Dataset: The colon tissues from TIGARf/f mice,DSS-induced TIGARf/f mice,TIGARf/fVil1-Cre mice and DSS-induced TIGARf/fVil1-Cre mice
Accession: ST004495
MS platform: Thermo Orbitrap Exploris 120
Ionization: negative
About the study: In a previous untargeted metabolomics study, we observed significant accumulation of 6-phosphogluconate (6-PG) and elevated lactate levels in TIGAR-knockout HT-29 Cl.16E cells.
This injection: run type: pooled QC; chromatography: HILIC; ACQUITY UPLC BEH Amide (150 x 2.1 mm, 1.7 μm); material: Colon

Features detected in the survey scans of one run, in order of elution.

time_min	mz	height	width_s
14.21	119.9470	1.7e5	2
14.21	122.9758	6.4e4	4
14.21	90.0098	4.0e4	10
14.22	114.9341	2.6e5	5
14.22	98.0248	1.1e5	7
14.22	102.0098	8.7e4	4
14.22	118.0159	7.5e4	4
14.23	123.9021	3.4e4	9
14.24	129.0558	1.3e5	3
14.25	94.9807	2.5e5	3
14.25	118.9328	4.4e4	20
14.26	89.0244	1.1e5	5
14.28	111.0201	1.1e5	9
14.28	122.9758	6.3e4	4
14.28	115.0401	3.9e4	7
14.29	119.9470	1.6e5	4
14.29	80.0016	1.2e5	10
14.29	72.9931	4.7e4	4
14.29	78.9189	2.1e5	11
14.29	134.8947	1.9e5	2
14.29	112.0153	1.5e5	5
14.29	118.9269	1.5e5	2
14.29	89.0244	1.1e5	4
14.29	119.0235	4.9e4	68
14.29	94.9251	3.3e4	42
14.30	84.9907	1.5e5	5
14.30	98.0248	1.1e5	3
14.30	104.0129	4.6e4	7
14.30	135.0424	1.8e5	45
14.30	129.0558	1.3e5	6
14.30	118.0159	7.7e4	7
14.30	98.9491	5.2e4	11
14.31	84.9908	1.5e5	3
14.32	94.9807	2.5e5	5
14.32	118.9328	4.6e4	11
14.32	134.8947	1.8e5	3
14.32	112.0153	1.5e5	5
14.32	132.8679	1.1e5	4
14.33	114.9341	2.6e5	5
14.33	101.0608	1.6e5	2
